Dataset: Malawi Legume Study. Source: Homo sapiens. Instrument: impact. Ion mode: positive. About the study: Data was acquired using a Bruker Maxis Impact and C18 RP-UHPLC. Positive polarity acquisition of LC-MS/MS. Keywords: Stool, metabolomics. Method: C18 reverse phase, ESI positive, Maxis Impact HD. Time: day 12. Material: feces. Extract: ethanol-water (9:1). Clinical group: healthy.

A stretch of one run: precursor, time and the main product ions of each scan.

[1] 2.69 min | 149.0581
105.035=12.3 124.987=9.0 126.977=11.3 130.006=5.3 132.975=10.0 133.026=6.3 134.030=10.3 139.034=8.3 149.057=100.0

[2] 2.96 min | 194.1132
80.965=36.7 93.073=64.6 135.043=100.0 140.997=38.0 142.972=24.0 147.030=40.5 152.981=44.3 159.007=20.2 170.971=98.7 178.117=31.6

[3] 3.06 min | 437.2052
85.097=8.7 117.058=7.3 167.113=8.0 180.019=8.5 193.096=8.3 201.052=7.0 207.113=8.7 209.081=7.0 218.036=9.2 255.046=7.3 294.154=7.5 303.051=12.6 304.887=7.0 314.165=7.8 328.924=8.3 333.068=7.5 349.842=10.7 359.923=10.4 363.028=9.2 390.020=7.3 413.945=8.3 437.201=100.0

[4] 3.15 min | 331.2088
83.042=3.0 130.064=2.6 140.074=2.6 141.125=2.9 149.059=14.3 185.010=2.6 190.088=2.6 236.060=4.8 236.933=2.8 270.103=3.7 271.085=2.6 279.979=4.9 281.990=3.0 295.237=3.7 296.090=4.6 298.050=2.9 302.109=3.2 314.197=3.3 321.703=3.7 325.932=2.7 329.198=12.8 331.209=100.0

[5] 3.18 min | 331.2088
97.103=4.3 107.080=3.4 112.998=7.2 139.002=3.3 149.057=4.0 150.066=3.1 170.099=2.8 180.070=4.0 195.135=4.6 197.015=2.8 197.108=2.8 213.159=3.3 247.084=5.3 278.964=3.0 285.061=3.5 297.018=5.6 303.713=3.1 304.166=2.8 315.117=3.5 328.891=3.3 329.198=21.6 331.209=100.0

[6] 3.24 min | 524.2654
213.125=8.0 224.069=6.3 242.096=6.9 303.188=7.1 339.241=6.9 339.295=6.3 359.077=6.5 364.092=6.7 389.911=7.8 413.932=8.0 444.184=8.2 446.302=7.3 461.481=7.3 464.083=8.4 480.516=6.5 482.250=11.2 484.248=8.4 505.206=8.2 506.069=6.9 509.233=13.0 509.617=8.4 524.261=100.0

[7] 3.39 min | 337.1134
77.051=37.3 86.095=33.3 108.921=37.3 125.082=32.0 128.073=48.0 131.063=40.0 141.002=41.3 150.125=48.0 183.065=40.0 191.025=41.3 195.032=40.0 219.018=33.3 226.022=38.7 268.129=38.7 274.115=33.3 292.958=42.7 298.976=40.0 300.203=41.3 320.189=34.7 326.095=41.3 331.219=46.7 335.152=100.0

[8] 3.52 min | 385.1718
117.091=13.9 118.997=7.0 123.080=6.1 124.067=6.8 124.993=5.9 148.064=6.3 160.083=6.3 224.150=6.1 232.055=23.0 248.020=10.8 258.991=7.0 261.099=20.2 268.039=6.8 303.186=7.3 322.051=9.6 332.221=6.6 346.874=8.2 367.169=6.6 377.146=7.7 379.701=6.6 383.008=9.2 385.174=100.0

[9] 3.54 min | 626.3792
133.086=13.6 177.111=4.0 199.124=4.3 212.918=4.4 243.933=4.6 245.935=11.0 246.922=5.0 289.937=5.9 311.944=4.3 331.956=6.8 393.970=5.4 394.978=4.1 413.977=4.1 541.008=13.3 542.019=4.1 622.025=7.3 623.032=100.0 624.030=23.8

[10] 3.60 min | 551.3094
153.058=8.7 173.086=8.7 217.040=8.7 227.012=8.7 232.070=9.3 275.120=9.3 293.028=8.7 317.019=9.6 331.948=8.1 333.164=9.0 339.210=16.7 345.083=8.7 359.243=10.4 389.332=8.7 414.207=9.0 468.191=8.1 508.334=9.6 522.741=8.7 534.351=9.3 538.233=8.4 548.780=10.4 551.309=100.0

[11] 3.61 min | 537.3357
147.044=9.8 150.096=8.3 171.110=12.6 177.007=8.3 195.121=9.8 252.140=10.9 271.168=9.5 282.204=8.6 300.125=9.2 345.185=12.4 390.777=9.8 400.220=11.2 404.146=9.8 435.168=11.8 445.954=10.1 455.953=10.9 477.310=11.8 499.376=10.6 504.174=11.2 515.281=11.8 520.310=17.8 537.336=100.0

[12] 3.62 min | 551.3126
99.987=6.8 134.050=5.2 157.104=9.9 207.105=5.8 251.105=5.6 337.113=6.2 339.240=6.0 358.133=7.2 402.106=5.4 416.179=5.2 423.940=5.8 436.801=5.8 454.919=5.4 461.986=5.4 468.085=7.8 470.090=5.2 501.867=6.0 507.321=5.6 515.229=7.2 545.096=5.4 549.764=8.1 551.309=100.0

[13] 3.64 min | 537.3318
167.069=6.4 188.074=11.3 235.947=4.7 239.957=5.0 280.980=5.7 294.970=4.7 299.142=6.8 301.947=4.6 302.988=19.5 319.988=4.7 341.080=4.8 347.967=4.6 348.966=6.8 349.985=6.0 355.669=5.9 477.311=4.8 480.004=5.0 504.369=4.6 516.126=5.1 519.333=5.0 535.032=23.1 537.336=100.0

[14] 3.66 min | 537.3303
100.999=8.8 149.008=8.3 171.078=7.7 173.998=8.0 195.112=7.1 225.102=10.8 231.006=9.4 257.110=8.3 333.016=7.1 348.971=7.1 367.002=7.4 374.030=10.3 446.198=10.0 460.900=8.0 463.121=7.7 482.272=7.4 492.245=9.7 492.928=7.4 497.155=7.1 520.315=10.5 535.028=11.4 537.332=100.0

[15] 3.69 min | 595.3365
166.034=11.2 172.107=11.2 211.126=16.0 226.143=13.1 244.128=12.1 251.117=10.5 276.173=10.9 341.218=10.2 343.166=64.6 344.045=10.5 344.167=75.1 345.134=9.9 345.171=14.4 405.028=10.2 431.828=11.2 468.238=11.8 489.312=10.9 496.732=14.4 517.314=11.8 592.322=70.0 593.297=11.8 595.336=100.0

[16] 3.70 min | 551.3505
98.974=5.6 113.037=5.4 129.052=7.6 161.009=6.6 225.031=6.2 242.106=7.8 258.069=5.4 281.116=8.8 326.013=8.6 332.652=5.6 341.213=7.0 435.980=6.4 441.070=6.0 449.176=6.2 473.061=5.4 491.017=5.4 494.982=5.4 504.567=8.2 522.509=5.4 533.265=5.6 535.671=6.6 551.351=100.0

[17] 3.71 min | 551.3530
117.993=55.9 120.082=42.6 179.006=48.5 187.005=48.5 188.076=41.2 201.014=45.6 263.058=42.6 297.021=51.5 297.126=50.0 321.214=50.0 326.196=41.2 333.146=42.6 337.098=42.6 393.091=42.6 454.988=47.1 464.229=42.6 476.291=54.4 491.323=100.0 506.934=48.5 528.986=45.6 530.202=44.1 533.297=47.1

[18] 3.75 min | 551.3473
89.059=13.6 131.062=8.5 138.087=8.3 143.066=8.0 177.112=20.8 188.102=9.1 253.048=6.7 321.688=9.1 337.101=7.1 397.315=7.4 398.980=7.4 425.146=8.0 453.153=6.9 467.137=7.1 485.268=6.7 491.321=6.9 492.332=12.7 493.242=7.4 541.171=7.4 549.060=7.1 549.348=6.7 551.350=100.0

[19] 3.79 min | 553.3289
75.023=3.5 86.095=3.3 89.058=5.5 133.075=6.3 162.060=3.5 237.128=4.8 263.030=4.1 303.172=3.5 317.107=3.7 400.220=3.7 404.035=3.8 414.109=3.7 416.257=4.7 424.244=4.5 470.244=3.8 475.296=6.7 476.282=8.9 479.169=4.8 493.305=4.7 547.279=3.7 551.346=15.4 553.328=100.0

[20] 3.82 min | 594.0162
89.060=34.7 124.081=22.3 131.089=13.7 133.087=22.3 155.097=12.0 158.003=11.3 164.073=16.0 177.109=39.0 199.101=15.0 221.139=24.3 333.203=12.7 343.166=100.0 344.171=50.3 429.404=11.7 457.392=11.0 459.312=11.7 467.246=15.0 549.191=11.7 571.260=13.3 591.319=74.3 592.307=25.7 592.334=32.7

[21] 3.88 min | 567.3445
84.079=9.9 145.096=13.9 155.105=16.0 163.115=10.9 206.122=13.9 221.130=15.0 245.095=10.2 267.948=13.6 270.139=10.9 335.179=9.9 341.084=10.2 355.278=10.2 403.019=11.6 425.204=9.9 436.333=12.6 467.200=10.2 489.333=17.0 492.298=13.6 509.323=12.6 536.579=10.9 543.475=9.9 567.348=100.0

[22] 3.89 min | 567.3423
110.057=6.6 116.921=4.9 136.038=8.8 137.041=4.5 221.127=7.3 232.978=4.5 371.058=5.5 371.137=4.4 407.277=7.1 447.236=4.7 462.195=5.6 471.164=5.2 489.314=11.4 504.850=4.5 507.326=7.1 519.310=4.8 521.026=4.4 524.993=6.2 527.195=4.5 529.216=4.4 545.192=4.8 567.347=100.0

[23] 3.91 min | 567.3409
168.125=9.6 183.118=7.7 221.130=23.2 249.156=8.9 253.089=8.7 261.070=8.2 322.004=6.3 360.135=7.7 411.222=8.0 415.058=11.3 418.880=8.7 427.098=7.0 453.257=8.2 456.108=6.6 507.323=16.4 509.378=7.3 511.154=6.6 542.974=7.3 545.199=16.4 548.790=9.2 562.034=6.8 567.340=100.0

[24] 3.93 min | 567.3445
116.006=7.5 129.073=7.2 168.115=7.0 173.097=11.0 203.010=7.5 205.155=8.6 273.163=7.9 314.107=9.8 333.023=7.5 351.146=8.4 378.028=7.5 411.176=9.8 417.107=8.4 418.972=11.2 431.245=7.5 446.193=9.1 489.323=7.2 493.180=8.4 507.316=23.1 508.312=8.6 562.014=8.2 567.343=100.0

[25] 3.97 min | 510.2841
137.097=44.2 181.983=36.5 213.156=38.5 228.068=35.6 245.093=33.7 269.158=30.8 290.050=30.8 327.012=30.8 337.832=32.7 395.253=29.8 411.652=29.8 412.284=40.4 413.264=100.0 414.276=60.6 416.062=29.8 431.275=32.7 432.268=50.0 437.868=31.7 457.920=32.7 489.217=30.8 507.246=45.2 508.239=40.4

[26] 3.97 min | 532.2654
89.058=52.4 108.071=11.4 133.087=39.6 142.939=28.6 155.096=13.1 168.106=27.2 177.110=24.5 190.121=10.0 219.109=17.2 221.137=15.5 232.130=12.8 251.984=10.0 283.176=14.5 340.164=11.0 341.065=11.4 400.690=12.1 428.186=10.3 462.255=13.1 508.057=10.0 509.996=10.0 514.523=13.5 532.264=100.0

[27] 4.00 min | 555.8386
80.054=17.8 89.059=41.7 102.070=20.9 116.957=12.2 117.089=13.4 124.080=12.2 128.067=16.2 133.087=100.0 146.092=15.3 151.049=14.3 155.108=11.8 166.086=20.3 177.110=40.5 178.108=10.6 199.131=11.2 221.137=18.1 221.803=10.3 242.131=12.5 452.038=10.0 468.056=11.2 494.777=10.3 523.520=10.9

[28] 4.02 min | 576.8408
86.099=14.5 87.044=25.2 89.058=12.3 102.067=41.7 124.082=24.3 133.086=100.0 144.078=20.5 146.099=14.5 155.101=19.6 168.107=14.5 177.113=59.6 188.109=16.7 199.123=20.5 208.867=12.9 221.139=29.0 232.125=13.2 258.152=15.8 265.156=36.0 267.172=15.5 371.218=19.9 557.279=13.6 566.859=12.9

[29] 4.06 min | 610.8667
80.055=43.9 87.047=19.2 89.059=87.6 102.068=46.9 124.081=23.0 131.069=20.7 133.086=100.0 134.089=27.4 146.094=36.9 155.099=36.6 159.102=11.8 161.113=13.6 166.092=13.6 177.112=61.4 212.136=12.1 221.137=37.2 254.142=12.7 265.167=16.5 323.861=15.3 374.290=13.9 405.708=15.0 459.273=12.7

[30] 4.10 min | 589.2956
99.984=12.5 268.980=17.0 288.123=12.5 315.132=11.8 339.224=11.8 343.163=30.8 344.180=12.5 346.197=47.4 347.205=12.8 392.209=15.2 406.217=12.5 407.174=11.8 411.224=12.8 421.233=17.3 464.175=12.1 464.219=40.8 465.226=76.1 466.232=36.0 527.214=38.4 537.908=11.4 542.029=13.8 589.303=100.0

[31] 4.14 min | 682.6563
87.041=14.3 89.060=48.9 102.066=28.6 124.079=17.1 131.072=12.4 133.086=81.6 174.078=17.8 175.093=12.1 177.112=100.0 178.115=23.2 199.095=12.4 199.124=18.1 212.134=20.9 217.217=15.9 221.139=14.0 223.147=14.6 243.125=16.2 293.129=15.6 309.172=12.7 331.206=14.0 383.130=13.3 625.276=12.4

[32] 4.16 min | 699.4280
80.055=22.1 87.046=10.0 89.060=100.0 102.066=18.4 117.090=9.6 124.079=22.5 131.069=10.2 133.086=88.7 146.095=9.8 155.099=14.3 177.112=90.9 188.105=9.1 199.116=11.3 210.111=9.5 219.122=11.8 221.119=15.2 221.142=28.5 243.146=9.8 265.164=29.7 283.173=8.5 327.198=8.5 395.240=8.4

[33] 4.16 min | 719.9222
87.043=12.1 89.061=82.4 102.068=22.1 117.091=9.3 124.083=13.0 131.070=11.5 133.085=100.0 146.096=19.3 166.089=22.1 177.109=19.8 188.102=33.3 190.123=13.8 199.125=11.9 221.119=13.4 232.129=15.1 254.146=11.0 276.158=11.3 309.194=13.2 551.312=11.0 567.304=14.4 595.322=11.5 719.917=13.6

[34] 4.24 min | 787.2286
80.054=25.2 87.047=17.1 89.060=82.9 102.066=22.7 117.091=14.5 124.080=55.3 133.086=100.0 146.093=40.7 155.101=17.7 166.089=11.7 168.112=21.1 177.112=67.8 188.103=11.5 199.126=37.4 212.131=24.5 221.137=56.8 265.164=29.8 279.822=11.5 287.178=15.5 309.193=18.5 444.019=12.7 785.701=15.1

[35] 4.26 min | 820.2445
80.054=19.2 87.042=15.2 89.059=72.3 124.080=33.2 133.085=100.0 144.074=8.6 146.091=9.2 155.097=13.4 166.095=9.4 168.107=25.3 177.081=8.2 177.111=36.3 178.114=18.7 190.124=12.2 199.122=13.5 212.128=11.3 221.139=50.2 243.151=26.2 252.219=8.6 256.161=12.0 309.192=17.5 485.303=8.6

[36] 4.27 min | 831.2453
80.054=19.4 87.043=20.3 89.059=100.0 102.067=21.5 117.091=21.1 124.081=11.6 133.085=87.4 146.092=26.4 168.102=10.1 177.111=76.5 178.117=17.2 190.117=14.2 199.128=10.9 212.136=10.0 221.134=25.8 233.066=10.9 234.146=15.2 243.151=16.0 265.161=22.9 287.172=11.1 309.692=11.1 353.213=10.6

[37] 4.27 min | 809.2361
80.053=23.7 87.039=27.2 89.059=86.0 111.071=15.5 117.090=33.3 133.084=100.0 146.093=53.8 155.099=16.1 168.104=21.1 177.108=60.5 190.118=14.9 221.137=36.0 234.151=12.3 243.152=22.2 265.163=26.0 309.192=16.7 310.195=12.3 315.190=30.1 485.293=14.0 659.042=14.3 784.565=13.2 805.768=13.5

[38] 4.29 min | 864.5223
80.054=9.0 87.043=14.7 89.060=43.2 113.058=7.4 117.091=15.8 124.080=32.0 131.073=9.4 133.084=100.0 134.092=17.9 146.094=21.5 155.100=8.4 175.098=20.8 177.111=46.4 178.116=10.5 190.119=7.7 199.127=15.5 221.140=24.6 232.128=8.2 256.156=8.6 287.188=9.3 309.188=9.0 862.998=8.8

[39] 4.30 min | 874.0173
80.055=19.8 87.042=32.8 89.058=88.9 102.067=21.9 113.059=16.1 115.075=19.2 117.089=14.0 124.078=21.1 133.087=100.0 146.092=15.5 155.098=19.2 177.110=56.0 190.117=16.3 199.125=31.9 210.113=14.4 212.131=13.6 221.137=47.6 265.164=32.2 309.190=22.3 331.181=17.1 870.234=13.4 874.019=15.2

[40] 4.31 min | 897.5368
87.043=22.0 89.058=73.8 102.068=36.3 117.089=15.3 124.080=23.2 133.086=100.0 146.094=23.2 155.099=31.5 177.113=58.3 178.107=14.3 199.124=39.9 221.142=21.1 243.151=32.0 265.167=25.9 283.177=15.7 287.684=14.0 309.182=16.7 415.879=12.6 894.785=17.9 895.726=15.3 895.769=17.7 896.018=38.5

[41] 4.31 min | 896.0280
87.046=17.1 89.059=63.4 115.078=12.0 117.088=17.9 124.084=12.5 133.085=100.0 146.095=16.4 155.095=11.2 166.089=12.1 168.107=13.4 177.112=67.1 190.122=10.7 199.123=13.4 221.135=48.0 243.146=11.6 265.163=24.8 309.191=13.7 353.216=10.7 441.269=11.1 445.761=8.9 485.298=10.0 616.507=8.9

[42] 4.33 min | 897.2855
87.043=23.1 89.058=76.4 133.085=100.0 161.118=12.3 168.106=22.5 175.101=16.9 177.110=25.7 179.109=14.2 190.120=12.3 199.132=14.5 243.153=19.3 265.164=16.6 300.855=9.9 361.728=10.2 397.245=19.6 441.266=12.9 450.268=10.2 476.321=9.9 575.358=11.0 872.026=10.2 893.775=12.3 894.508=10.2

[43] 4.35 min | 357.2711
81.067=12.4 91.052=8.3 95.084=9.3 135.109=8.8 149.127=9.1 173.123=9.1 176.156=10.6 201.158=18.2 203.179=8.6 207.133=8.8 208.134=9.6 215.177=9.1 221.137=9.6 223.101=10.1 247.156=8.3 248.157=8.3 257.196=10.4 275.194=11.1 279.982=8.3 310.012=8.6 355.266=12.6 357.272=100.0

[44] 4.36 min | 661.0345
80.053=17.4 87.043=15.1 89.058=89.6 102.065=19.7 117.088=13.4 124.079=36.4 133.083=100.0 134.087=8.3 144.074=23.7 146.089=26.4 155.095=14.3 166.088=22.6 168.103=15.6 177.109=74.2 188.100=18.5 190.118=15.3 199.122=12.0 210.114=11.4 221.134=24.1 232.123=15.8 243.145=10.3 254.137=8.9

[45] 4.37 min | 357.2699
83.084=10.2 105.069=7.6 133.097=7.2 147.114=9.7 149.130=5.7 161.133=8.6 175.150=4.0 180.082=4.6 194.133=6.7 201.154=7.8 203.176=4.7 221.150=5.0 257.212=4.7 275.133=4.8 289.212=8.8 301.075=4.5 309.049=4.1 321.252=6.8 339.206=5.7 355.154=4.5 355.235=5.6 357.271=100.0

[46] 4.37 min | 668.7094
80.052=13.9 87.043=18.2 89.057=81.9 102.065=20.4 117.089=16.2 124.078=41.3 133.083=100.0 134.086=13.2 144.075=24.6 146.090=30.5 155.096=28.1 166.085=18.8 168.104=12.9 175.090=11.6 177.108=78.2 188.098=22.1 190.116=13.5 199.119=19.3 210.113=13.6 221.134=31.3 232.123=15.5 243.148=17.8

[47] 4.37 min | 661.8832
80.053=18.4 87.042=19.9 89.058=78.4 102.065=28.2 124.078=32.3 133.083=100.0 144.074=12.4 146.091=26.3 155.095=22.4 166.086=10.9 168.104=9.8 177.108=61.2 188.099=14.8 190.115=10.1 199.122=20.4 210.113=10.4 221.134=33.3 232.125=8.6 243.145=14.9 254.136=6.8 265.140=8.9 265.156=9.7

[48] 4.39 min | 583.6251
80.054=32.8 87.042=18.8 89.058=100.0 102.066=37.8 117.088=11.0 124.078=48.9 133.084=98.8 144.074=14.9 146.091=48.0 155.095=22.7 166.086=20.8 168.104=18.6 175.095=6.5 177.109=74.1 188.100=14.4 190.119=10.0 199.122=18.7 210.111=7.4 221.134=28.1 243.148=7.8 254.136=7.2 265.161=9.1

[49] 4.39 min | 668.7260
80.053=24.0 87.042=11.2 89.058=74.7 102.065=34.4 113.057=7.2 117.089=12.5 124.078=31.4 133.084=100.0 144.074=11.9 146.092=17.3 155.097=27.5 166.086=16.6 168.105=19.6 177.109=49.5 188.099=8.2 190.116=16.8 199.124=13.9 210.115=9.3 221.134=35.9 243.148=12.0 301.836=7.8 309.184=6.8

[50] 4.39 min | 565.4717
80.053=31.5 87.043=22.9 89.058=84.9 102.065=37.7 124.079=37.6 131.067=5.1 133.083=100.0 134.085=7.3 144.073=6.0 146.090=26.3 155.097=15.4 168.104=13.9 177.108=63.9 178.112=7.5 188.097=10.7 190.125=8.3 199.122=20.0 219.113=4.8 221.133=22.1 222.136=5.5 243.151=5.5 353.212=4.7

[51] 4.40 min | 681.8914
80.053=29.4 87.043=31.9 89.058=76.1 102.067=42.7 117.090=15.2 124.079=27.5 131.071=10.0 133.084=100.0 134.087=9.0 144.076=15.4 146.091=43.1 155.094=19.9 164.099=9.2 166.087=17.8 168.105=36.6 177.110=71.1 188.100=12.8 190.116=10.8 199.121=23.4 210.116=10.7 221.134=41.6 265.163=16.2

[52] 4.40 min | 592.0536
80.054=22.6 87.043=10.3 89.059=91.0 102.066=46.6 124.079=45.6 131.067=5.8 133.084=100.0 144.076=12.2 146.091=32.6 155.096=27.6 166.088=14.6 168.105=19.2 175.092=5.7 177.109=52.0 178.109=5.4 188.101=14.5 199.123=24.5 210.114=6.2 221.134=17.0 236.126=6.3 243.150=7.0 265.161=7.6

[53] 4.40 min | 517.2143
80.052=41.3 87.043=24.0 89.057=100.0 102.066=62.5 124.076=30.4 133.083=68.5 142.089=13.5 142.938=29.0 144.076=21.5 144.932=11.6 155.100=25.3 168.106=24.9 177.108=26.7 199.119=8.9 210.113=13.7 219.072=9.8 221.133=13.9 236.296=9.6 250.725=9.1 478.018=9.1 491.255=18.9 517.218=45.4

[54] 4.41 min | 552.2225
80.053=30.9 87.042=23.0 89.059=77.7 102.066=36.6 124.078=34.0 133.084=94.3 144.075=16.9 146.094=49.7 166.088=19.7 168.104=19.9 177.108=68.2 190.121=13.6 199.122=18.5 207.785=15.1 210.111=14.4 221.124=14.1 393.211=14.5 413.229=27.0 493.187=18.5 511.197=24.8 529.204=100.0 530.213=21.4

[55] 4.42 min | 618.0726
80.054=21.0 87.042=17.3 89.058=92.1 102.067=27.2 124.079=69.0 133.085=100.0 144.077=18.2 146.091=31.6 155.096=24.0 166.087=21.0 168.104=31.0 177.111=58.3 193.110=15.6 199.121=18.6 210.114=24.9 221.136=19.0 269.932=15.4 415.965=15.0 475.986=18.6 477.985=29.9 539.997=30.6 558.008=16.3

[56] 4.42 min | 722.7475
89.059=97.7 90.062=20.6 102.067=53.0 117.090=25.3 124.079=25.0 133.082=100.0 144.069=43.6 146.093=24.7 168.099=31.4 177.110=91.9 188.103=27.0 190.117=20.9 199.120=41.6 210.114=19.3 221.111=18.9 265.163=30.7 270.839=25.0 271.132=26.0 276.148=18.9 298.167=18.2 595.326=20.3 688.708=20.3

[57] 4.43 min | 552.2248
80.054=14.1 87.043=21.0 89.057=51.9 102.066=26.3 124.080=24.5 133.084=100.0 134.086=22.5 155.095=22.3 166.091=23.0 177.109=52.8 188.104=15.2 199.122=33.8 221.138=25.6 254.142=11.7 396.229=14.3 411.214=11.7 413.232=26.0 431.237=43.0 493.190=30.0 511.195=38.6 529.206=92.3 530.214=26.5

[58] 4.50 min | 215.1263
105.035=8.6 105.056=100.0 106.060=12.8 123.071=8.1 150.071=7.9 156.040=10.2 156.093=6.5 162.005=6.8 163.142=9.9 168.045=11.8 172.953=6.3 182.067=7.3 189.133=6.3 193.114=9.4 194.130=8.6 198.030=5.8 202.123=38.5 203.133=11.5 203.951=11.0 205.126=8.1 210.984=6.8 211.135=9.7

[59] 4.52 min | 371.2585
125.998=14.8 159.115=20.9 167.081=12.5 175.153=11.1 193.125=17.2 195.143=14.5 196.129=10.4 197.133=13.1 198.139=12.5 211.150=20.2 213.166=11.1 227.177=17.5 235.162=17.5 239.176=11.1 253.196=10.8 259.165=10.4 273.230=11.5 303.056=11.1 337.250=26.9 353.250=13.1 355.193=14.8 355.265=100.0

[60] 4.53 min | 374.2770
145.101=4.1 159.118=4.4 199.148=7.7 227.143=5.1 239.179=6.3 245.155=8.2 254.203=5.3 337.251=5.7 355.264=100.0 356.269=29.1 374.276=10.4
